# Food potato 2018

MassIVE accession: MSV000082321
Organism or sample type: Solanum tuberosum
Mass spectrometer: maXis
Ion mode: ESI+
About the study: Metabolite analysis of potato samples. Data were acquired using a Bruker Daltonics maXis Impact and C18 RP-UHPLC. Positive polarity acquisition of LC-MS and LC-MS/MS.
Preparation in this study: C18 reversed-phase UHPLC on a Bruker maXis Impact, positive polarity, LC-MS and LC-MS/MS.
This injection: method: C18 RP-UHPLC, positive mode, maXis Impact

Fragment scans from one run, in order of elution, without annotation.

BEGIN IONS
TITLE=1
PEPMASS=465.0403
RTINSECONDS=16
122.9228 25
124.9216 6
136.9397 19
166.9526 10
202.8883 4
216.9954 3
381.0791 100
382.0834 15
383.0800 10
419.0363 5
END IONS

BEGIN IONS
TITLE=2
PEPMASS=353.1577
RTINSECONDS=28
151.0892 13
161.1058 11
179.0816 100
189.1017 11
191.0803 25
205.0963 31
250.1183 97
292.1363 17
294.1088 21
351.1581 46
END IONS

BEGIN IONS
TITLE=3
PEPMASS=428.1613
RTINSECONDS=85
99.0575 2
121.0749 10
129.0656 2
130.0485 3
153.0477 100
154.0519 12
155.0451 7
199.0738 2
233.0591 14
299.1140 2
END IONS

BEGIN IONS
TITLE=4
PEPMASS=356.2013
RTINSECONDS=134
117.0342 4
135.0434 13
145.0278 14
163.0385 100
164.0419 11
193.0495 6
208.1332 3
236.1293 6
252.1591 2
295.1751 3
END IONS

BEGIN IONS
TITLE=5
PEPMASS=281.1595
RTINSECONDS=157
134.0960 6
136.0742 6
161.1061 7
162.0910 48
180.1015 45
181.1048 5
221.1273 8
222.1133 100
223.1163 14
281.1625 8
END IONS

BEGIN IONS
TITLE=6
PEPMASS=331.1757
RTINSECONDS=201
117.0335 13
145.0276 73
146.0301 11
149.0589 10
165.0645 3
174.0918 4
177.0542 100
178.0572 14
272.1259 4
313.1186 9
END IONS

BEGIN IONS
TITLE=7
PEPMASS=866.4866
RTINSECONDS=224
110.0709 1
120.0807 1
136.0753 1
159.0915 2
377.1576 1
563.2177 2
863.5416 1
863.9476 1
864.4630 1
866.4884 100
END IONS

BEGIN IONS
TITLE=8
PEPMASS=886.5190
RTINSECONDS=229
159.0921 4
221.0988 3
249.0963 7
435.1635 4
448.1964 3
563.2255 3
882.4847 3
883.4951 8
884.5048 97
886.5159 100
END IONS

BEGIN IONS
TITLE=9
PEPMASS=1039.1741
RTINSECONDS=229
159.0913 22
175.1083 14
221.1028 69
249.0987 100
250.0987 14
320.1357 30
435.1626 84
436.1652 22
1037.4200 22
1037.6702 56
END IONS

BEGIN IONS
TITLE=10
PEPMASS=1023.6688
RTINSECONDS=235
120.0792 10
130.0645 14
159.0895 21
221.1020 58
249.0978 100
292.1407 10
320.1352 31
435.1631 78
532.2164 10
1023.6653 49
END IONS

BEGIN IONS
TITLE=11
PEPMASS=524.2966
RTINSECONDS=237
398.3434 100
399.3474 31
400.3469 7
453.7500 12
454.2487 6
END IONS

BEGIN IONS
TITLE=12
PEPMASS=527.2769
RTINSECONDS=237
85.0286 8
220.1035 10
398.3422 100
399.3447 27
453.7420 10
454.2460 7
527.2734 88
END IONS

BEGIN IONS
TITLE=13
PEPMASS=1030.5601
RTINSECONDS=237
1028.5236 2
1030.5586 100
END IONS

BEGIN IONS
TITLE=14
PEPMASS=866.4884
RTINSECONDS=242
866.4905 100
END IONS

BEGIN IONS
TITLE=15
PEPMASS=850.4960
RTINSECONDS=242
159.0892 2
249.0967 1
563.2231 1
848.4767 1
850.4940 100
END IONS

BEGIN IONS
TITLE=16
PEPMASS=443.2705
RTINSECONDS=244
85.0284 5
129.0537 3
398.3422 100
399.3461 30
400.3489 4
END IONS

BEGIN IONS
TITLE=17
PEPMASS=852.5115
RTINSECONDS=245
850.4954 3
852.5125 100
END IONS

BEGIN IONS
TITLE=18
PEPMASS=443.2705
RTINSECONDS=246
85.0290 6
98.0963 4
207.1173 5
398.3416 100
399.3448 32
400.3493 5
END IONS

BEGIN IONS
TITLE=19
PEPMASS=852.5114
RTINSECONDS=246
852.5121 100
852.9028 2
853.0032 1
END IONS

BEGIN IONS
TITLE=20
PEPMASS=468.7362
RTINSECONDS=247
83.0495 12
98.9854 15
111.0431 17
151.0149 11
152.9937 15
209.0199 11
227.0326 12
308.6774 11
398.3429 100
399.3450 29
END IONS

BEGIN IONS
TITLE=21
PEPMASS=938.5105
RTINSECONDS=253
189.0749 1
380.3282 1
894.5257 4
895.5289 2
896.5072 1
938.5120 100
END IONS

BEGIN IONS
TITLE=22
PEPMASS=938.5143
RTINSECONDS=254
398.3446 1
894.5241 7
895.4482 1
895.5181 2
896.5214 2
897.5101 1
935.5323 1
938.5115 100
END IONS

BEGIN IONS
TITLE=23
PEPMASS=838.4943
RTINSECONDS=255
838.3174 1
838.4960 100
END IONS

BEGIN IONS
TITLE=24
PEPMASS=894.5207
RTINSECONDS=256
894.5216 100
END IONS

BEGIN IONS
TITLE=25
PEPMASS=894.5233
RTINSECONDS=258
894.5217 100
END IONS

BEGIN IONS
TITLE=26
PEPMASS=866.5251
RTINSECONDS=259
864.5099 2
866.5270 100
END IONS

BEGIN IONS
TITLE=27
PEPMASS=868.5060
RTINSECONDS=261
866.5260 67
868.5083 100
END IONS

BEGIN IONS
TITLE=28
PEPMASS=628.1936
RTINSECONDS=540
223.0631 43
225.0426 20
281.0519 12
285.0097 25
299.0616 38
300.0621 15
355.0700 100
356.0687 28
359.0293 23
371.1005 17
END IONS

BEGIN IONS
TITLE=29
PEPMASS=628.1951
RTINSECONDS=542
223.0629 80
225.0411 34
285.0085 48
299.0618 69
300.0596 26
355.0692 100
356.0695 33
357.0687 22
359.0288 27
371.1009 22
END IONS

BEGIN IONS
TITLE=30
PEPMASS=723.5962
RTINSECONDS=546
723.5093 3
723.6004 100
END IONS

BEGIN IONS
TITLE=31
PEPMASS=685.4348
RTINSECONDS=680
685.4362 100
END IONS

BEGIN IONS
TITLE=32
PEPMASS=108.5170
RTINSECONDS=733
57.9380 100
74.9379 19
84.9454 22
88.0041 70
92.9494 31
97.0094 98
99.9470 23
101.9487 49
102.9544 29
106.0145 78
END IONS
